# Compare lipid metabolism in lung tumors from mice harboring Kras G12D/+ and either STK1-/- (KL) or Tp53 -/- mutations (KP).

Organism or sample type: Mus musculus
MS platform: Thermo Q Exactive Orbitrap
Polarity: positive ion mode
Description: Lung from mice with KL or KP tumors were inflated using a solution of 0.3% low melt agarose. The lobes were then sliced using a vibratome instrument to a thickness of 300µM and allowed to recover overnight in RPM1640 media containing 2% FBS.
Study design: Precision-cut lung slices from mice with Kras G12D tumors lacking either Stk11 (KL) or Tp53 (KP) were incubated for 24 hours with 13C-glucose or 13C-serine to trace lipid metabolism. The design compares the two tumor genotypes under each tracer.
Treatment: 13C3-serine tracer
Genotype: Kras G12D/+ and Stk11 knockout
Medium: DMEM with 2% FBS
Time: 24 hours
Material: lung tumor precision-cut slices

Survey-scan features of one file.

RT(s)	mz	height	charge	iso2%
801	1575.274	1.1e6	1	48
801	833.156	1.0e6	-	-
802	1548.250	2.1e6	-	-
802	1593.267	1.7e6	1	69
802	1636.421	1.6e6	1	-
802	782.598	1.6e6	-	-
802	1679.341	1.3e6	-	-
802	825.073	1.2e6	-	-
802	802.531	1.2e6	-	-
802	1603.306	1.0e6	1	-
802	552.571	1.0e6	-	-
802	1050.773	8.7e5	-	-
802	1624.349	8.2e5	1	-
802	795.679	8.0e5	-	-
802	1638.344	7.9e5	-	-
802	594.581	3.8e6	1	29
802	792.639	2.1e6	-	-
802	830.606	1.7e6	1	-
802	1648.342	1.1e6	1	-
802	1545.229	8.8e5	1	-
803	576.571	4.5e6	1	-
803	826.624	1.2e6	-	-
804	848.650	3.7e6	1	-
804	618.545	2.8e6	-	-
804	1547.244	2.2e6	-	-
804	837.671	4.2e6	1	-
804	1026.773	1.2e6	1	-
804	542.514	1.1e6	-	-
804	840.647	8.2e5	-	-
804	1596.283	7.7e5	-	-
804	525.487	7.5e5	-	-
805	824.614	5.5e6	1	-
805	756.589	3.1e6	1	22
805	796.740	7.3e5	-	-
805	788.616	3.3e6	-	-
805	648.556	1.2e6	-	-
805	1020.800	1.2e6	-	-
805	794.604	9.3e5	-	-
806	931.833	2.3e6	-	-
806	915.848	9.2e5	-	-
806	626.635	1.7e6	-	-
806	608.624	1.4e6	-	-
806	849.763	1.0e6	-	-
806	648.619	9.8e5	-	-
806	954.831	9.7e5	-	-
806	625.559	9.7e5	-	-
807	806.607	5.5e6	1	-
807	852.743	1.0e6	-	-
807	649.623	8.9e5	-	-
807	594.545	7.4e5	-	-
807	611.560	6.5e6	1	-
807	868.667	2.4e6	-	-
807	783.608	2.3e6	1	-
807	1163.013	1.3e6	-	-
807	944.770	9.2e5	-	-
807	649.559	7.4e5	-	-
808	646.597	6.6e6	1	14
808	651.553	3.8e6	1	-
808	836.695	7.1e5	-	-
808	882.791	7.5e6	1	-
808	607.469	5.3e6	1	-
808	1155.047	5.3e6	1	29
808	874.669	2.4e6	-	-
808	629.571	1.9e6	1	-
808	769.592	9.1e5	-	-
808	839.634	8.9e5	-	-
808	667.481	8.5e5	-	-
809	600.519	5.3e6	-	-
809	782.606	4.4e6	-	-
809	774.600	4.0e6	1	-
809	589.518	1.2e6	-	-
809	1138.819	1.1e6	-	-
809	940.796	9.3e5	-	-
810	624.555	1.9e6	-	-
810	1117.992	1.3e6	-	-
810	758.604	1.0e6	-	-
810	600.555	7.9e5	-	-
810	786.682	5.0e6	1	106
810	550.491	1.8e6	-	-
810	756.551	1.1e6	-	-
811	787.605	1.1e6	-	-
811	1139.822	9.8e5	-	-
811	901.783	9.1e5	-	-
811	561.524	8.4e5	-	-
811	1471.237	7.7e5	-	-
811	904.735	9.3e5	-	-
811	625.632	7.7e5	-	-
812	927.783	1.4e6	-	-
812	885.801	8.6e5	-	-
812	821.742	7.9e5	-	-
812	919.703	1.3e6	-	-
812	1775.506	1.0e6	-	-
812	702.542	7.6e5	-	-
813	900.781	6.2e6	-	-
813	800.653	5.6e6	1	-
813	1050.774	2.3e6	1	-
813	956.739	1.9e6	1	-
813	915.850	1.4e6	-	-
813	632.634	1.1e6	1	-
813	573.486	9.4e5	-	-
813	795.645	8.8e5	-	-
813	862.685	8.7e5	-	-
813	578.586	8.5e5	-	-
813	856.745	7.8e5	-	-
813	750.543	7.7e5	-	-
813	768.553	1.6e6	-	-
813	939.794	1.5e6	-	-
813	579.582	7.8e5	-	-
814	850.668	8.2e6	1	24
814	833.710	4.8e6	1	-
814	830.708	3.8e6	1	26
814	644.550	3.7e6	-	-
814	568.529	3.7e6	1	-
814	926.781	2.2e6	-	-
814	996.732	1.6e6	1	-
814	880.748	1.5e6	-	-
814	884.797	1.4e6	-	-
814	651.647	1.1e6	-	-
814	812.697	7.0e6	-	-
814	917.699	6.1e6	1	-
814	719.577	2.1e6	-	-
814	794.642	1.6e6	-	-
814	806.760	1.6e6	-	-
814	938.792	1.5e6	-	-
814	820.738	1.4e6	-	-
814	650.644	1.2e6	-	-
814	663.453	1.1e6	-	-
814	652.651	9.1e5	-	-
815	800.616	6.9e6	1	15
815	1776.510	1.4e6	1	-
815	704.522	1.1e6	-	-
815	744.590	1.0e6	-	-
815	647.500	4.8e6	1	-
815	903.732	3.9e6	-	-
815	848.615	1.8e6	1	-
815	861.681	1.7e6	-	-
815	712.587	1.1e6	-	-
815	828.648	8.8e5	-	-
815	1781.463	8.0e5	-	-
815	663.474	6.9e5	-	-
816	826.668	5.1e6	-	-
816	798.681	4.7e6	1	33
816	618.515	4.0e6	1	-
816	924.795	3.2e6	-	-
816	832.240	3.0e6	1	-
816	973.804	2.7e6	-	-
816	879.744	2.5e6	-	-
816	793.613	1.3e6	-	-
816	846.622	1.2e6	-	-
816	632.561	1.2e6	-	-
816	835.238	1.1e6	-	-
816	808.622	9.3e5	-	-
816	839.554	8.9e5	-	-
816	712.572	7.4e5	-	-
816	774.656	7.3e5	-	-
816	780.671	1.5e6	-	-
816	1547.331	1.4e6	-	-
817	1026.772	1.2e6	1	-
817	1528.359	7.3e5	-	-
817	598.604	8.0e6	1	-
817	597.601	4.3e6	-	-
817	890.663	3.7e6	1	-
817	610.591	2.7e6	-	-
817	834.239	1.8e6	-	-
817	705.661	1.3e6	-	-
817	722.595	9.9e5	-	-
817	773.652	9.1e5	-	-
818	596.597	6.5e6	-	-
818	611.595	1.7e6	-	-
818	1525.349	1.6e6	1	-
818	759.636	1.5e6	-	-
818	1314.200	1.3e6	1	-
818	633.485	1.3e6	-	-
818	794.699	1.2e6	-	-
818	906.790	1.1e6	1	-
818	672.612	7.8e5	-	-
818	1263.117	7.3e5	1	-
818	645.545	3.1e6	-	-
818	1292.219	2.9e6	1	54
818	1548.334	1.2e6	-	-
818	926.759	1.2e6	1	-
819	684.568	1.6e6	1	-
819	706.664	8.5e5	-	-
819	1604.370	8.4e5	1	57
819	986.757	7.4e5	-	-
819	626.535	5.8e6	-	-
819	874.632	3.0e6	1	33
819	1003.776	2.5e6	1	-
819	827.672	2.3e6	-	-
819	1077.792	1.6e6	-	-
819	604.602	7.5e5	-	-
820	1616.376	9.9e5	1	-
820	1527.356	7.5e5	-	-
821	844.669	3.9e6	-	-
821	1631.396	1.4e6	1	-
821	1002.773	4.3e6	-	-
821	860.759	3.7e6	-	-
821	960.877	2.7e6	-	-
821	640.623	2.4e6	1	-
821	1076.789	2.1e6	-	-
